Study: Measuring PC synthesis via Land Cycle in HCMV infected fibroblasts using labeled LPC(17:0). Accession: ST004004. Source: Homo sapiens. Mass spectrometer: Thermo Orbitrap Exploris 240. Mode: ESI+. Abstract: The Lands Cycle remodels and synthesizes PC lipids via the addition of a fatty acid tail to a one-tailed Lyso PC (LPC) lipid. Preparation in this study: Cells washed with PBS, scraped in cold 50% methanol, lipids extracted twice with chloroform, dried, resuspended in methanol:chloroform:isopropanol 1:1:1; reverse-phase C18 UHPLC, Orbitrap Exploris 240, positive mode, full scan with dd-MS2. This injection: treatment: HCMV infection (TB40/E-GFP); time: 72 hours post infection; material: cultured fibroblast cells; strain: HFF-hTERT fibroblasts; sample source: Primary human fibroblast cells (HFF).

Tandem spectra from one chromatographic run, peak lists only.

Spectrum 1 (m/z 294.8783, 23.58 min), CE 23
          M/Z Abundance (%)
      56.3550            39
      85.2262            37
     131.0355            40
     143.3605            39
     157.3350            42
     164.9202           100
     261.0481            41

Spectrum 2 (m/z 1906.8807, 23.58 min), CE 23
          M/Z Abundance (%)
     163.0181            79
     193.2616            87
     193.6807            81
     714.3483           100

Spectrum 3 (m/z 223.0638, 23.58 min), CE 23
          M/Z Abundance (%)
      56.9979            18
      60.9621            18
     111.0572            21
     194.8784            17
     223.0640           100

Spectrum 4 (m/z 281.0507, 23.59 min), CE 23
          M/Z Abundance (%)
      65.0506            62
     112.9430            54
     114.1307            60
     181.0696            72
     265.0975            75
     281.0517           100

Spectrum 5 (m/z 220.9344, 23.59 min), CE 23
          M/Z Abundance (%)
      53.7949            19
      64.7786            18
      68.1372            17
      70.2149            15
      87.6779            17
      90.9767           100
     147.6971            16
     170.9042            16

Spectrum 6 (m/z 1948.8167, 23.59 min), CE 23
          M/Z Abundance (%)
     239.8629            90
     258.4243            71
     285.3116            84
     658.0287            99
     846.4579           100
    1152.5779           100
    1470.1152            90
    1493.1266            99

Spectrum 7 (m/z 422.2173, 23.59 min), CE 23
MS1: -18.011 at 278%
          M/Z Abundance (%)
      50.8602           100
      53.2951            73
      57.1300            79
      65.2065            75
      73.5099            78
      79.1478            69
      79.4519            73
      85.9592            69
      94.8166            74
     105.6836            82
     124.1915            75
     164.5313            68

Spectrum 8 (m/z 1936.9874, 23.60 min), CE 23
          M/Z Abundance (%)
     153.6150            88
     229.8728            83
     520.2830            92
     595.2101            95
    1280.5225            93
    1326.7211            92
    1443.6068            88
    1880.7931           100

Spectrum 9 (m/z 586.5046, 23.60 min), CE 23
          M/Z Abundance (%)
      61.9101            74
      75.1104            80
      88.8910            67
     134.0810            73
     193.1130           100
     197.9028            74
     397.3323            91

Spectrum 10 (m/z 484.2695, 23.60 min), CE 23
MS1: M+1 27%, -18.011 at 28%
          M/Z Abundance (%)
      52.9914            79
      79.9414            68
      89.9078            81
     267.9981            72
     358.0080            66
     484.2750           100

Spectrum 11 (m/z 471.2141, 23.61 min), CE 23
          M/Z Abundance (%)
      86.8972            34
     138.8875            34
     174.0893            34
     336.9538            38
     471.2133           100

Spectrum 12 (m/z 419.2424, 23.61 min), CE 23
          M/Z Abundance (%)
     106.9533            78
     161.9196            91
     282.9051            98
     314.2121            98
     350.8939           100
     354.8581            94

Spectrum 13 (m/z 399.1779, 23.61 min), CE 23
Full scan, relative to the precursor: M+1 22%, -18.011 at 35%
          M/Z Abundance (%)
     142.1502             3
     170.0532             3
     314.2503             3
     399.1777           100

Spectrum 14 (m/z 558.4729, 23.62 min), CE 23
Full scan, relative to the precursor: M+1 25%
          M/Z Abundance (%)
      83.0134            88
     102.9221            78
     120.8643            90
     144.1049            89
     144.1116            87
     214.1252           100
     247.2851            89
     358.9692            75
     495.7455            88

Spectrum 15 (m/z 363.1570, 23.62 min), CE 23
          M/Z Abundance (%)
      87.8764            23
     233.0538            40
     325.8868            26
     339.0513            24
     363.1564           100

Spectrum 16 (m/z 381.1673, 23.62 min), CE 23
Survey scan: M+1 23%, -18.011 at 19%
          M/Z Abundance (%)
      50.1128           100
      69.5230            98
      78.2546            93
      84.7067            83
      85.1361            82
     121.6685            75
     126.7747            98
     165.5219            86
     192.6028           100
     226.7911            82
     277.4410            96

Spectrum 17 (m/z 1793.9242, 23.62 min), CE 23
          M/Z Abundance (%)
     173.8923            88
     318.9397            96
     352.9345           100

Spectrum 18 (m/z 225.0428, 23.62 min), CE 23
          M/Z Abundance (%)
      97.9535            35
     105.8930            37
     225.0428           100

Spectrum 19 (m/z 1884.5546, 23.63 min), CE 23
          M/Z Abundance (%)
     185.8844            76
     188.6954            77
     191.0699            86
     223.8405            81
     267.7137            85
     277.9809            90
     303.6554            76
     366.1309            83
     374.9883            80
     466.3548           100
     568.1901            77
     773.1996            88

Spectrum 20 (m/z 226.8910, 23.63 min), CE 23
          M/Z Abundance (%)
      82.9578            85
     206.8504            86
     226.8907           100

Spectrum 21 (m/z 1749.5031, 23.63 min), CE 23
          M/Z Abundance (%)
     175.9350            78
     192.9455            85
     224.8511            88
     228.9319            88
     237.0699            81
     403.3814            94
     533.4681            87
     624.5150            81
     696.5055           100
     832.0884            90
    1175.0660            93

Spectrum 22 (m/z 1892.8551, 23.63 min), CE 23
          M/Z Abundance (%)
     201.6006            94
     220.3195            95
     287.9998            88
     519.2530            92
     595.4759           100

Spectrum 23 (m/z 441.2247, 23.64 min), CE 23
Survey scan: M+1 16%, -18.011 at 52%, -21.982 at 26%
          M/Z Abundance (%)
      59.5152             4
      89.1326             4
      90.2642             4
     137.0050             4
     146.6712             4
     441.2247           100

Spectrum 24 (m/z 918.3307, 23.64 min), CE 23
          M/Z Abundance (%)
     187.9886            83
     229.7379            97
     269.2534            82
     352.0399           100

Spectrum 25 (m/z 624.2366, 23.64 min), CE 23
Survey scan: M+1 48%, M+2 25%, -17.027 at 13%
          M/Z Abundance (%)
      71.8859           100
      87.9035            91
     138.0179            92
     278.9561            88
     376.3008            98
     517.7256            99
     580.3675            94

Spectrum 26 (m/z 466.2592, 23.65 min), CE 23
          M/Z Abundance (%)
      50.8397            84
      58.5042           100
      63.3653            94
      64.3526            84
      95.4896            86
     101.5050            92
     114.7738            88

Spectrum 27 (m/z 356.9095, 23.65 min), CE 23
          M/Z Abundance (%)
      69.0694            74
      73.0470            81
     165.8633            81
     166.1397            96
     233.0568            88
     287.0076           100

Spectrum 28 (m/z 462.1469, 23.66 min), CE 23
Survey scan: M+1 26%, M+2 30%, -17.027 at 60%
          M/Z Abundance (%)
      59.0150            94
      67.9038            77
     166.0022            87
     187.1400            79
     193.9163            84
     291.0569           100
     397.0705            78

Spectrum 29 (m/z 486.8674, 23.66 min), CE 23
          M/Z Abundance (%)
     138.1821            65
     178.8311            60
     202.0654           100
     206.1539            61
     239.8201            55
     392.1589            62
     451.0833            55
     463.2044            53
     466.3210            52

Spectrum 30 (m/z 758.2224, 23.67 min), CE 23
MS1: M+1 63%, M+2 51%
          M/Z Abundance (%)
     102.1194             5
     132.9224             5
     149.0450            11
     153.8630             5
     167.0555            12
     221.0850            17
     224.8577             5
     225.0437             7
     239.0951            25
     281.0511            40
     295.1041             9
     299.0616           100
     332.7045             7
     341.0179            12
     355.0700            57
     359.0285            41
     381.9464             5
     415.0357            45
     429.0886            62
     503.1068            61
     503.5272             5
     536.8898             6
     623.3557             5
     758.2247             6

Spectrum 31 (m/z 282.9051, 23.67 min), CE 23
          M/Z Abundance (%)
      80.9480            92
      86.0294           100
     144.1847           100

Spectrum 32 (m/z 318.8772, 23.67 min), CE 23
          M/Z Abundance (%)
      50.1852            84
      52.8614            87
      54.7696            74
      57.9850            77
      65.6771            79
     103.2973           100
     110.5432            89
     124.1351            84
     149.0961            82
     177.6546            93

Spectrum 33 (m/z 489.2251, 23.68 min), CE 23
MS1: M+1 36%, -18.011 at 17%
          M/Z Abundance (%)
      81.9957             9
     103.1437            11
     111.1417            10
     119.1534            11
     137.0107             9
     138.9755             9
     139.8811             9
     307.9210             9
     400.9870            10
     438.0236             9
     486.5043             9
     489.2241           100

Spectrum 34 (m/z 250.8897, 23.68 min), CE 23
          M/Z Abundance (%)
      59.9150            48
      74.0498            51
     100.1183            50
     128.0963            43
     135.0806           100
     220.1474            45

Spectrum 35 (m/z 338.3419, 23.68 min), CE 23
          M/Z Abundance (%)
      65.0469            32
      84.0575            28
     101.0525            30
     103.0110            27
     103.8743            35
     105.1081            27
     159.9501            29
     169.8453            25
     297.3238            29
     338.3413           100

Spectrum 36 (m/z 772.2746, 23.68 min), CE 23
          M/Z Abundance (%)
      80.9481            71
     137.0766            58
     184.0742            62
     202.0886           100
     203.9316            49
     505.4586            52
     597.7928            52
     767.9861            54

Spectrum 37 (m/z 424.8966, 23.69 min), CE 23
          M/Z Abundance (%)
     112.0044            71
     142.0739            89
     200.0864            84
     201.9235            79
     244.7350            87
     372.0200            86
     378.0275           100

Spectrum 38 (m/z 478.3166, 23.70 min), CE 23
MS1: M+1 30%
          M/Z Abundance (%)
      53.0586           100
      64.9503            95
      70.0936            85
      75.0198            91
      98.9541            92
     230.9352           100

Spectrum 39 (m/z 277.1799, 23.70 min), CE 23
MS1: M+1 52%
          M/Z Abundance (%)
      61.9369             9
      62.0079            10
      65.8965             9
     119.0019            10
     277.1797           100

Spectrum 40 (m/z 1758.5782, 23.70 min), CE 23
          M/Z Abundance (%)
     156.4293            79
     242.2278            86
     380.5875            85
     504.0738            94
    1739.9006           100
    1744.2413           100

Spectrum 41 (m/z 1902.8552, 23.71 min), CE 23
          M/Z Abundance (%)
     226.6129            82
     336.6154            84
     355.8972            84
     380.5642            94
     474.2617            80
     491.5247            89
     494.0561            84
     527.4858            91
     546.2061            83
     577.1098            76
     720.4683            82
    1514.5858            92
    1635.5358           100

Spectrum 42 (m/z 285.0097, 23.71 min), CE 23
          M/Z Abundance (%)
      62.9504            95
      88.1101           100

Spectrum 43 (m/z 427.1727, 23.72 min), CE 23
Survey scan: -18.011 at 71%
          M/Z Abundance (%)
      55.6256            14
      60.2525            14
      60.4778            14
      68.8569            17
      69.1108            13
      96.8772            15
     121.4336            15
     135.6256            14
     273.6347            13
     304.4097            14
     372.6205            15
     388.7264            16
     427.1718           100

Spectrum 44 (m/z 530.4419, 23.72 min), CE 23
          M/Z Abundance (%)
     102.1276            75
     129.8487            79
     175.9968            78
     244.9281            78
     267.0091            90
     270.0543            82
     331.9810           100
     358.8621            90
     499.1080            76

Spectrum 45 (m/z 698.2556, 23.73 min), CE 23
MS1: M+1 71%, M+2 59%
          M/Z Abundance (%)
     203.0705            38
     204.9032            45
     221.0845            60
     239.0952            58
     295.1030           100
     369.1234            98

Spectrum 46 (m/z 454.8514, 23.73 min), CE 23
          M/Z Abundance (%)
     116.8359            93
     142.1789            92
     173.1923            73
     226.1562            84
     330.6860           100
     381.0307            84

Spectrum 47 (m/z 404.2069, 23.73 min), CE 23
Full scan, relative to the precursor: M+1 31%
          M/Z Abundance (%)
      66.0025            61
     101.0507            57
     202.0657           100
     239.7958            58
     273.8810            65
     356.3696            68
     380.9594            58
     393.1884            62
     395.9157            57

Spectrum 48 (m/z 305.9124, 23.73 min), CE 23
          M/Z Abundance (%)
      50.0508            69
      50.7945            74
      57.3217            88
      58.1590            76
      59.5860            81
      66.3644            77
      71.1247           100
     151.9754            82
     166.7417            82
     184.1097            81

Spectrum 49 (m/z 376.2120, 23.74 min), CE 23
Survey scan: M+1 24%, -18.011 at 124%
          M/Z Abundance (%)
      76.9043            79
      82.9676            87
     103.9959            84
     251.9780            83
     301.7834            79
     346.9123           100

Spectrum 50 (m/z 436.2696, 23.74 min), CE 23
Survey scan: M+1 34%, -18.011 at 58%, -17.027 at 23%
          M/Z Abundance (%)
     105.9707            90
     126.0869            87
     348.6682           100
     428.4639            98

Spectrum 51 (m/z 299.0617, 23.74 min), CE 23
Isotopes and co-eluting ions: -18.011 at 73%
          M/Z Abundance (%)
      68.9398            93
     116.1259            91
     181.2209            88
     299.0630           100
